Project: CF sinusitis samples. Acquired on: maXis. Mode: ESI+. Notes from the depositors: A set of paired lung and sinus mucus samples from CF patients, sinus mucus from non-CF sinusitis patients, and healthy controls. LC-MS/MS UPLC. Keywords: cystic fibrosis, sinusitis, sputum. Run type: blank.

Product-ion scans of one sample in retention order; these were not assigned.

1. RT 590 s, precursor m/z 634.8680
mzs = [158.962, 168.937, 191.007, 200.949, 202.983, 212.094, 226.948, 227.945, 242.938, 270.962, 277.126, 294.171, 294.934, 296.116, 336.926, 342.929, 360.904, 362.919, 367.722, 402.843, 416.213, 420.904, 451.207, 488.317, 552.323, 566.097, 632.521, 633.132]
intensities = [185, 59, 69, 75, 82, 65, 1000, 74, 55, 65, 67, 55, 70, 65, 59, 66, 74, 79, 101, 87, 59, 55, 55, 66, 59, 51, 69, 52]

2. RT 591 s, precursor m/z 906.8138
mzs = [158.957, 184.087, 200.948, 226.947, 232.910, 265.960, 270.966, 294.936, 310.163, 362.925, 384.034, 430.915, 431.909, 470.345, 472.886, 485.292, 498.892, 499.912, 540.891, 565.851, 566.872, 567.875, 570.852, 634.867, 659.818, 671.721, 776.815, 824.649]
intensities = [275, 230, 287, 551, 360, 247, 579, 292, 259, 612, 236, 1000, 376, 264, 393, 230, 562, 281, 287, 337, 686, 259, 360, 247, 219, 230, 219, 214]

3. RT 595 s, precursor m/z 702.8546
mzs = [128.948, 158.963, 226.948, 228.048, 228.944, 237.105, 257.126, 257.152, 263.183, 270.962, 279.257, 294.938, 312.913, 315.004, 324.000, 362.922, 363.925, 398.854, 417.152, 430.909, 493.127, 520.826, 534.955, 560.505, 591.389, 635.312, 640.827, 656.958]
intensities = [109, 237, 1000, 86, 111, 118, 86, 101, 86, 88, 105, 177, 101, 111, 99, 174, 107, 109, 97, 185, 86, 99, 107, 92, 116, 88, 105, 120]

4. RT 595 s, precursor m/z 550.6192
mzs = [117.961, 135.004, 158.965, 200.946, 209.067, 212.030, 230.934, 231.024, 300.899, 303.855, 320.129, 322.891, 333.210, 347.177, 350.272, 388.827, 416.193, 435.324, 451.229, 521.776, 544.228, 548.396, 548.597, 550.619]
intensities = [182, 86, 160, 190, 141, 130, 190, 93, 108, 238, 138, 123, 182, 130, 171, 245, 160, 112, 130, 126, 104, 145, 123, 1000]

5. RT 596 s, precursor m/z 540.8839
mzs = [90.974, 132.970, 135.000, 158.960, 161.011, 196.093, 197.978, 200.949, 201.952, 207.204, 219.092, 226.948, 240.265, 259.105, 270.970, 282.269, 282.309, 291.878, 307.110, 327.045, 382.889, 403.174, 470.310, 479.252, 497.303, 516.774, 538.602, 539.318]
intensities = [162, 78, 503, 205, 101, 127, 130, 1000, 66, 90, 121, 301, 127, 127, 309, 104, 92, 150, 81, 95, 87, 150, 136, 121, 104, 133, 162, 136]

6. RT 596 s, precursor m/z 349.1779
mzs = [129.980, 142.949, 157.098, 164.931, 175.042, 203.025, 240.056, 334.145]
intensities = [730, 1000, 667, 699, 508, 984, 571, 571]

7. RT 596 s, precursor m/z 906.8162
mzs = [107.969, 135.000, 158.961, 184.071, 200.949, 226.946, 260.989, 279.061, 294.936, 328.909, 362.922, 409.151, 430.909, 435.021, 437.182, 438.164, 498.903, 552.870, 564.815, 566.876, 570.857, 642.743, 681.822, 699.841, 718.838, 737.278, 747.254, 903.562]
intensities = [283, 293, 525, 288, 288, 662, 308, 313, 409, 258, 389, 232, 1000, 232, 217, 237, 959, 263, 237, 278, 227, 222, 298, 278, 222, 318, 258, 278]

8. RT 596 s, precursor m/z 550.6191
mzs = [129.985, 134.992, 200.943, 208.943, 226.945, 230.931, 242.922, 275.235, 276.924, 311.204, 321.144, 330.882, 344.209, 344.848, 352.186, 376.370, 380.831, 385.162, 417.241, 423.197, 439.202, 484.350, 492.760, 507.778, 520.581, 545.901, 548.326, 550.618]
intensities = [159, 149, 166, 122, 248, 113, 182, 162, 152, 185, 189, 195, 142, 209, 109, 185, 126, 149, 139, 122, 149, 136, 109, 122, 116, 139, 159, 1000]

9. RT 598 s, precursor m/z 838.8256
mzs = [124.919, 129.984, 135.001, 158.959, 226.950, 242.922, 265.954, 270.980, 280.989, 294.932, 296.942, 362.922, 378.904, 404.931, 411.081, 412.850, 430.910, 431.919, 432.892, 495.862, 498.899, 508.855, 542.925, 566.900, 574.762, 624.494, 658.842, 687.800]
intensities = [249, 245, 194, 240, 713, 203, 232, 262, 186, 481, 186, 625, 228, 203, 181, 291, 1000, 203, 232, 228, 380, 224, 194, 215, 186, 249, 198, 198]

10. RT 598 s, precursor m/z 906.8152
mzs = [147.173, 158.965, 200.952, 226.948, 242.929, 268.929, 294.934, 333.941, 334.916, 362.919, 362.975, 399.204, 404.907, 430.909, 436.878, 498.892, 499.888, 499.921, 536.858, 566.890, 599.080, 641.260, 650.821, 660.771, 749.759, 792.726, 798.975, 840.677]
intensities = [165, 169, 172, 633, 288, 214, 285, 161, 187, 498, 300, 161, 165, 1000, 243, 356, 217, 165, 277, 277, 165, 187, 214, 251, 169, 176, 183, 165]

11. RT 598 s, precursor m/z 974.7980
mzs = [220.955, 226.946, 254.941, 270.975, 294.934, 317.201, 336.922, 344.024, 362.918, 430.793, 430.915, 498.893, 563.813, 566.882, 569.930, 586.916, 671.339, 689.869, 725.743, 771.814, 779.618, 781.670, 782.266, 782.717, 828.752, 836.620, 836.769, 862.449]
intensities = [326, 956, 319, 311, 326, 348, 385, 378, 363, 304, 896, 1000, 363, 437, 400, 311, 385, 437, 378, 333, 326, 304, 452, 629, 355, 467, 341, 326]

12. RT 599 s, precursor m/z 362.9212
mzs = [90.975, 138.966, 148.113, 150.121, 158.964, 160.898, 186.990, 188.119, 226.947, 228.021, 229.129, 230.056, 230.779, 231.055, 232.046, 233.058, 240.059, 241.053, 242.050, 295.042, 306.145]
intensities = [1000, 447, 382, 349, 612, 362, 349, 204, 763, 342, 263, 625, 125, 368, 329, 322, 349, 230, 375, 243, 164]

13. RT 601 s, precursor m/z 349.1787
mzs = [133.096, 162.934, 177.025, 213.005, 219.086, 235.816, 282.874, 349.179]
intensities = [373, 340, 347, 127, 300, 40, 380, 1000]

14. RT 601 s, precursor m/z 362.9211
mzs = [90.975, 117.061, 158.959, 159.965, 175.147, 226.948, 231.061, 232.056, 240.049, 241.049, 242.042, 243.053, 295.104, 300.865, 344.231, 360.031]
intensities = [250, 207, 1000, 223, 94, 211, 238, 422, 242, 70, 203, 180, 172, 168, 184, 70]

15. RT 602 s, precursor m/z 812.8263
mzs = [150.124, 150.145, 158.959, 184.065, 200.949, 207.992, 222.974, 226.950, 270.984, 277.130, 296.925, 336.923, 362.925, 404.905, 405.915, 415.191, 430.910, 456.826, 470.233, 472.889, 493.215, 504.886, 527.309, 537.891, 615.845, 662.781, 733.047, 809.506]
intensities = [518, 385, 337, 313, 596, 422, 313, 916, 398, 289, 434, 1000, 458, 639, 313, 337, 337, 307, 331, 349, 295, 355, 385, 337, 331, 289, 295, 289]

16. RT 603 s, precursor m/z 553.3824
mzs = [129.980, 226.949, 239.923, 257.030, 264.191, 269.108, 273.145, 298.226, 298.347, 309.130, 313.174, 314.175, 315.174, 322.876, 351.085, 364.155, 429.860, 456.333, 477.254, 485.095, 513.603, 532.817, 547.814, 550.620, 551.345, 551.362, 551.624, 551.701]
intensities = [186, 186, 259, 233, 199, 250, 237, 250, 153, 144, 848, 127, 186, 220, 216, 169, 140, 157, 178, 174, 331, 144, 246, 1000, 195, 331, 970, 140]

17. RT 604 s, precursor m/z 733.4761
mzs = [135.001, 136.051, 158.963, 174.931, 185.079, 200.948, 216.924, 226.944, 226.977, 270.003, 279.080, 294.311, 297.076, 301.210, 325.155, 371.142, 396.113, 430.900, 444.876, 461.252, 492.871, 542.447, 607.370, 642.829, 673.447, 724.901, 727.674, 733.481]
intensities = [138, 135, 409, 148, 118, 148, 133, 161, 143, 148, 130, 133, 123, 146, 125, 135, 130, 130, 135, 130, 141, 156, 120, 133, 235, 197, 123, 1000]

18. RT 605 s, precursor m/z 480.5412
mzs = [128.955, 140.962, 150.975, 159.027, 162.939, 174.984, 192.920, 209.099, 209.946, 216.932, 221.965, 226.144, 230.927, 232.922, 242.281, 265.954, 278.111, 333.239, 343.110, 343.216, 343.242, 347.095, 348.223, 357.144, 362.088, 436.446, 478.250, 480.546]
intensities = [137, 91, 137, 118, 107, 111, 95, 84, 72, 70, 114, 135, 128, 77, 137, 130, 65, 95, 125, 93, 100, 84, 118, 107, 165, 86, 165, 1000]

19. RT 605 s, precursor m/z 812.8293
mzs = [148.106, 150.124, 151.127, 184.070, 207.989, 226.949, 228.949, 265.953, 270.972, 337.920, 362.937, 420.883, 472.894, 474.937, 475.304, 475.920, 502.849, 537.902, 540.884, 542.938, 608.868, 609.879, 610.926, 616.863, 676.845, 679.900, 764.274, 809.461]
intensities = [325, 1000, 288, 294, 294, 570, 313, 294, 282, 337, 344, 325, 350, 288, 301, 313, 331, 356, 681, 282, 448, 288, 374, 331, 558, 282, 454, 368]

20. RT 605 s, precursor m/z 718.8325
mzs = [107.962, 135.003, 158.955, 162.043, 195.096, 198.993, 226.945, 227.952, 242.938, 243.940, 256.064, 271.972, 308.839, 310.924, 313.005, 336.904, 336.932, 353.909, 378.906, 384.920, 418.889, 420.871, 430.905, 449.932, 450.878, 466.859, 556.816, 716.641]
intensities = [264, 294, 338, 225, 290, 286, 710, 675, 255, 615, 260, 238, 234, 710, 234, 273, 342, 221, 1000, 238, 238, 238, 225, 251, 255, 368, 247, 268]

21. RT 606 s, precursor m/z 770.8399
mzs = [107.962, 158.961, 164.010, 174.950, 200.951, 218.924, 226.948, 227.943, 270.972, 294.931, 296.997, 302.929, 341.151, 346.146, 353.161, 354.895, 358.160, 362.920, 363.935, 413.264, 430.909, 433.217, 442.893, 472.873, 501.136, 507.245, 558.871, 583.892]
intensities = [122, 245, 161, 110, 154, 112, 1000, 105, 115, 482, 144, 149, 125, 103, 112, 120, 130, 562, 112, 156, 558, 105, 125, 130, 110, 154, 105, 105]

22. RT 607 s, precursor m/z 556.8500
mzs = [129.986, 132.983, 150.973, 174.947, 197.973, 200.947, 201.949, 208.943, 216.921, 218.912, 226.951, 230.921, 235.178, 248.944, 295.155, 303.071, 308.972, 312.864, 314.213, 315.171, 336.214, 353.165, 387.180, 404.923, 479.147, 515.191, 554.356, 555.305]
intensities = [363, 246, 224, 279, 352, 240, 240, 201, 1000, 279, 698, 391, 279, 246, 240, 262, 279, 330, 291, 302, 235, 218, 279, 274, 302, 285, 430, 380]

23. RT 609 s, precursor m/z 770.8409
mzs = [86.914, 129.983, 136.107, 137.095, 158.959, 184.072, 226.948, 244.975, 259.919, 294.934, 340.152, 343.877, 362.922, 366.898, 401.167, 413.261, 430.906, 431.908, 432.910, 434.884, 452.921, 496.261, 530.201, 546.873, 558.443, 569.819, 627.541, 768.594]
intensities = [97, 93, 95, 112, 98, 104, 1000, 116, 91, 209, 112, 97, 373, 97, 91, 132, 353, 91, 111, 88, 102, 102, 88, 137, 93, 102, 90, 105]

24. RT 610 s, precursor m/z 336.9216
mzs = [100.072, 135.001, 135.122, 136.114, 150.062, 159.962, 177.165, 200.949, 201.955, 226.944, 242.275, 252.263, 256.255, 263.167, 272.813, 277.130, 279.251, 288.039, 299.355, 312.034, 321.137, 334.166, 335.243]
intensities = [500, 1000, 358, 331, 473, 263, 378, 209, 257, 216, 487, 223, 365, 304, 176, 291, 216, 331, 41, 209, 263, 419, 358]

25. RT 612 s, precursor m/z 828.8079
mzs = [136.114, 158.963, 160.028, 226.947, 233.068, 234.976, 237.739, 264.968, 270.971, 294.929, 352.893, 352.915, 380.234, 430.906, 470.336, 488.865, 489.884, 508.878, 540.881, 543.871, 604.827, 644.803, 646.846, 652.777, 687.612, 689.644, 805.943, 825.608]
intensities = [368, 804, 380, 540, 344, 399, 337, 307, 386, 344, 362, 454, 313, 1000, 344, 344, 337, 356, 313, 423, 344, 313, 331, 325, 362, 331, 325, 362]

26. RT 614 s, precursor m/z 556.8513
mzs = [129.985, 147.958, 148.931, 158.963, 173.015, 197.069, 198.071, 200.949, 216.919, 217.008, 217.032, 217.193, 217.949, 226.949, 240.910, 258.161, 265.954, 270.959, 308.897, 314.171, 314.295, 330.886, 332.876, 353.255, 380.859, 392.848, 420.892, 553.633]
intensities = [1000, 292, 190, 615, 287, 277, 318, 472, 543, 205, 302, 210, 261, 467, 267, 231, 220, 297, 215, 344, 364, 251, 220, 256, 220, 215, 241, 272]

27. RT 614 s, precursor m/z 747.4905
mzs = [129.983, 158.961, 174.182, 200.952, 201.958, 226.947, 251.090, 270.974, 300.910, 310.924, 314.206, 336.923, 341.931, 381.230, 381.282, 404.899, 423.922, 521.117, 540.895, 543.110, 551.238, 567.315, 573.156, 653.428, 726.826, 744.517, 745.518, 747.490]
intensities = [171, 312, 168, 468, 168, 355, 226, 520, 150, 159, 159, 388, 168, 217, 147, 263, 165, 187, 202, 168, 147, 174, 162, 156, 165, 358, 199, 1000]

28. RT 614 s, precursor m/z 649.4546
mzs = [135.001, 150.126, 174.950, 200.949, 213.067, 214.078, 226.948, 231.082, 242.926, 243.939, 282.312, 287.124, 311.011, 330.882, 378.915, 380.055, 406.907, 442.826, 447.891, 466.842, 535.324, 536.316, 547.297, 556.996, 621.270, 638.758, 647.444, 649.451]
intensities = [143, 138, 133, 181, 135, 121, 439, 145, 228, 143, 126, 119, 159, 131, 211, 133, 178, 161, 147, 116, 157, 138, 135, 116, 121, 114, 727, 1000]

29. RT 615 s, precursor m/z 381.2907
mzs = [94.059, 106.948, 107.965, 150.138, 158.960, 165.120, 174.937, 177.046, 178.181, 193.081, 207.146, 240.105, 249.185, 275.122, 296.329, 327.178, 341.195, 344.002, 365.143, 368.027]
intensities = [491, 481, 1000, 565, 380, 454, 463, 426, 185, 185, 148, 454, 389, 500, 519, 306, 639, 602, 370, 333]

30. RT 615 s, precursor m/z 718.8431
mzs = [149.013, 158.965, 174.934, 176.065, 195.091, 200.948, 226.947, 227.952, 242.919, 243.937, 253.136, 261.230, 273.106, 310.875, 311.930, 336.924, 378.912, 380.864, 380.949, 446.899, 447.891, 456.805, 466.856, 497.823, 530.861, 547.167, 647.450, 649.458]
intensities = [208, 220, 239, 204, 271, 408, 1000, 192, 267, 341, 271, 247, 208, 204, 188, 196, 463, 227, 227, 267, 290, 251, 184, 192, 255, 204, 224, 196]

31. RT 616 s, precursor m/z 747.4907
mzs = [129.985, 158.959, 184.076, 200.949, 216.918, 226.945, 257.033, 269.102, 270.970, 308.145, 333.941, 336.919, 337.925, 404.912, 405.910, 408.973, 609.506, 617.743, 632.401, 635.368, 687.466, 709.381, 734.794, 744.532, 744.826, 745.422, 745.529, 747.491]
intensities = [134, 118, 134, 489, 118, 300, 116, 211, 286, 139, 127, 584, 114, 152, 127, 123, 116, 127, 134, 111, 157, 161, 132, 264, 146, 166, 136, 1000]

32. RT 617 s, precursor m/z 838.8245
mzs = [132.988, 158.961, 197.964, 200.949, 226.948, 227.943, 272.984, 288.194, 309.992, 315.177, 336.915, 362.923, 363.923, 381.290, 420.871, 421.892, 430.909, 432.935, 498.894, 501.845, 537.951, 568.287, 619.818, 667.853, 722.422, 729.242, 773.501, 795.210]
intensities = [105, 166, 101, 92, 1000, 101, 97, 107, 113, 88, 80, 610, 131, 257, 99, 94, 565, 103, 253, 101, 125, 96, 121, 103, 105, 97, 90, 105]

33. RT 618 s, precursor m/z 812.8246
mzs = [150.123, 150.146, 200.951, 207.991, 209.030, 226.948, 227.955, 265.954, 270.970, 294.934, 314.990, 325.036, 336.925, 338.969, 360.208, 378.892, 404.910, 405.900, 406.949, 449.332, 474.927, 505.597, 540.880, 541.877, 634.866, 710.893, 742.545, 747.487]
intensities = [1000, 180, 186, 390, 258, 752, 247, 241, 278, 210, 173, 169, 888, 214, 237, 180, 366, 227, 193, 203, 315, 197, 275, 193, 183, 176, 186, 190]

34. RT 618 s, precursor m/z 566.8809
mzs = [109.020, 135.001, 158.961, 159.967, 200.944, 226.900, 226.949, 227.946, 228.948, 230.924, 245.108, 257.151, 282.312, 287.154, 294.931, 298.907, 298.979, 299.289, 310.306, 340.354, 364.105, 366.898, 500.303, 563.473, 564.356, 564.590, 565.283, 565.321]
intensities = [50, 45, 401, 53, 109, 69, 1000, 45, 56, 58, 55, 54, 45, 74, 103, 46, 46, 53, 48, 50, 50, 45, 56, 51, 43, 46, 51, 43]

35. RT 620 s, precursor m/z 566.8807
mzs = [129.985, 158.961, 159.962, 200.946, 226.948, 244.977, 249.247, 268.302, 283.256, 294.933, 295.931, 302.216, 339.169, 342.955, 345.173, 362.921, 387.176, 434.880, 461.218, 479.322, 501.377, 511.568, 523.655, 529.326, 564.358, 564.588, 565.307, 565.373]
intensities = [63, 629, 78, 64, 1000, 65, 62, 50, 49, 108, 65, 59, 53, 59, 69, 63, 73, 55, 58, 52, 64, 81, 70, 67, 104, 59, 53, 65]

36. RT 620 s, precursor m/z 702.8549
mzs = [129.985, 158.959, 159.965, 174.955, 216.912, 226.948, 226.980, 236.177, 269.141, 294.938, 314.076, 345.162, 362.923, 364.938, 365.162, 406.931, 430.912, 431.911, 434.909, 467.096, 499.898, 514.875, 527.830, 528.892, 557.865, 572.846, 633.182, 699.957]
intensities = [101, 228, 88, 99, 95, 1000, 97, 101, 95, 345, 76, 79, 277, 72, 90, 88, 174, 86, 97, 95, 81, 85, 74, 95, 76, 88, 76, 77]

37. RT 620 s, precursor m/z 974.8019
mzs = [150.980, 200.952, 226.945, 227.952, 270.969, 294.946, 362.913, 428.120, 430.910, 490.889, 498.014, 498.887, 539.198, 561.646, 566.885, 595.894, 609.864, 634.872, 638.818, 643.157, 699.936, 730.242, 790.939, 792.810, 812.782, 820.260, 837.599, 906.804]
intensities = [251, 521, 327, 345, 327, 409, 438, 263, 1000, 310, 398, 597, 281, 246, 257, 263, 292, 573, 263, 304, 275, 269, 415, 327, 246, 351, 246, 333]

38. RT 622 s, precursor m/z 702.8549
mzs = [90.979, 120.091, 134.999, 158.966, 159.962, 197.973, 226.946, 227.951, 270.969, 293.097, 294.934, 295.931, 296.987, 299.000, 338.931, 339.290, 362.920, 367.119, 368.895, 407.172, 435.203, 460.897, 462.231, 472.341, 477.837, 532.357, 569.379, 676.821]
intensities = [117, 58, 82, 123, 77, 59, 1000, 103, 59, 56, 149, 69, 86, 63, 56, 67, 156, 63, 77, 64, 60, 65, 77, 70, 74, 76, 67, 79]

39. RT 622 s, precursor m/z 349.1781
mzs = [142.952, 291.141, 347.240, 349.176]
intensities = [115, 132, 135, 1000]

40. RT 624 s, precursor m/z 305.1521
mzs = [136.107, 178.833, 187.004, 212.232, 213.242, 229.132, 235.123, 240.012, 248.127, 305.154]
intensities = [223, 28, 274, 237, 233, 223, 219, 107, 205, 1000]

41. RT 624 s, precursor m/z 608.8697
mzs = [129.983, 134.999, 158.954, 165.059, 197.971, 200.948, 201.949, 202.949, 202.986, 203.056, 203.244, 226.948, 265.962, 268.955, 270.972, 272.971, 283.313, 315.008, 320.898, 336.922, 345.214, 371.146, 395.214, 413.255, 518.281, 576.868, 606.262, 607.355]
intensities = [157, 118, 161, 139, 96, 1000, 77, 79, 77, 79, 84, 205, 77, 89, 348, 86, 109, 104, 79, 136, 109, 84, 137, 96, 79, 89, 88, 88]

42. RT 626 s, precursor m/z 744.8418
mzs = [129.980, 134.997, 136.956, 200.949, 226.948, 233.110, 265.965, 268.961, 269.735, 270.974, 294.926, 336.923, 338.920, 363.172, 373.946, 381.325, 386.225, 402.943, 404.907, 406.946, 450.890, 473.895, 486.871, 593.826, 624.817, 660.851, 675.362, 719.382]
intensities = [197, 200, 228, 723, 481, 207, 225, 172, 203, 309, 172, 1000, 161, 182, 168, 197, 165, 154, 481, 186, 179, 158, 168, 182, 165, 168, 154, 158]

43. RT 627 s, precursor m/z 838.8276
mzs = [173.078, 216.915, 226.949, 227.947, 270.975, 336.926, 362.926, 363.908, 404.907, 421.909, 430.906, 431.910, 447.891, 490.871, 498.898, 499.943, 566.880, 571.865, 599.519, 645.531, 693.810, 701.285, 702.858, 762.845, 771.836, 781.948, 785.090, 788.613]
intensities = [262, 262, 701, 273, 305, 300, 642, 321, 321, 300, 540, 348, 251, 278, 770, 385, 1000, 332, 300, 262, 278, 273, 321, 262, 267, 444, 246, 273]

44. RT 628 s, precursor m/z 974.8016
mzs = [106.945, 158.963, 175.031, 175.142, 200.948, 223.087, 234.934, 244.940, 265.954, 270.989, 362.914, 369.193, 394.044, 407.132, 430.905, 435.876, 498.892, 537.919, 566.888, 571.865, 633.873, 634.869, 698.778, 702.835, 797.265, 805.265, 823.752, 842.813]
intensities = [378, 496, 333, 489, 570, 474, 400, 355, 444, 444, 333, 400, 333, 437, 452, 333, 800, 422, 1000, 363, 348, 355, 341, 378, 585, 385, 400, 393]

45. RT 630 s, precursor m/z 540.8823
mzs = [129.987, 134.998, 158.960, 187.094, 193.075, 200.948, 201.952, 207.098, 208.946, 215.072, 226.949, 264.900, 265.957, 268.932, 268.971, 270.966, 271.202, 271.976, 301.055, 330.875, 336.933, 364.132, 417.038, 451.051, 493.383, 497.800, 499.302, 523.400]
intensities = [164, 253, 76, 115, 136, 1000, 129, 129, 141, 39, 136, 99, 90, 111, 99, 283, 83, 71, 62, 83, 97, 127, 147, 101, 147, 60, 90, 106]

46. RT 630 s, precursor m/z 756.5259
mzs = [150.122, 151.125, 158.963, 197.002, 226.947, 242.929, 243.941, 265.966, 294.939, 298.969, 320.150, 339.034, 339.308, 362.922, 401.943, 403.059, 468.844, 475.330, 480.905, 508.846, 530.802, 582.859, 644.424, 683.792, 692.799, 753.747, 754.594, 756.521]
intensities = [211, 153, 163, 256, 559, 201, 211, 201, 141, 141, 188, 166, 134, 144, 160, 150, 211, 172, 147, 144, 179, 141, 131, 137, 144, 141, 172, 1000]

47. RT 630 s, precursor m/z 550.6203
mzs = [158.955, 159.965, 160.966, 162.939, 169.043, 177.995, 190.938, 230.918, 241.915, 270.258, 280.996, 293.059, 313.170, 336.925, 346.869, 349.256, 371.184, 377.174, 379.024, 401.135, 414.255, 481.271, 506.568, 513.323, 518.268, 531.380, 547.357, 550.619]
intensities = [112, 83, 125, 79, 98, 118, 109, 138, 88, 129, 114, 155, 105, 208, 123, 120, 114, 92, 90, 96, 88, 94, 107, 90, 90, 98, 90, 1000]

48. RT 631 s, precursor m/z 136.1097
mzs = [79.055, 91.049, 92.055, 93.057, 94.069, 96.078, 103.052, 104.045, 106.062, 107.070, 108.072, 108.101, 117.052, 118.062, 119.071, 120.078, 120.111, 120.848, 121.086, 122.087, 129.111, 132.074, 134.094, 136.110]
intensities = [35, 32, 28, 35, 41, 34, 29, 87, 238, 62, 26, 37, 26, 106, 25, 587, 33, 23, 1000, 133, 31, 29, 279, 361]

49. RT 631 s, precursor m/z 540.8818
mzs = [129.985, 134.999, 137.004, 158.962, 200.950, 218.959, 221.970, 226.960, 265.954, 270.975, 296.891, 298.904, 323.259, 331.262, 368.006, 429.229, 441.278, 455.190, 493.534, 496.345]
intensities = [209, 347, 95, 75, 1000, 97, 127, 116, 125, 88, 91, 47, 67, 112, 50, 101, 69, 91, 65, 101]

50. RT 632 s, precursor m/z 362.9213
mzs = [90.986, 110.057, 148.111, 158.960, 158.990, 159.110, 162.046, 221.117, 226.948, 227.085, 229.937, 230.065, 232.054, 240.052, 241.053, 242.045, 243.056, 250.833, 346.158, 346.202, 352.018]
intensities = [240, 197, 210, 1000, 279, 112, 94, 206, 382, 275, 253, 180, 228, 558, 167, 455, 185, 86, 180, 146, 90]

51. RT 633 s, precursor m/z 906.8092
mzs = [158.963, 174.934, 198.102, 226.949, 294.931, 362.243, 362.927, 384.027, 429.872, 430.907, 460.885, 486.863, 496.913, 498.892, 499.898, 512.336, 566.895, 575.440, 576.419, 634.846, 634.884, 658.122, 750.800, 770.854, 803.882, 837.691, 902.680, 903.613]
intensities = [223, 230, 184, 781, 164, 172, 453, 180, 250, 1000, 188, 230, 219, 539, 191, 207, 305, 176, 195, 191, 227, 176, 195, 176, 207, 199, 172, 270]
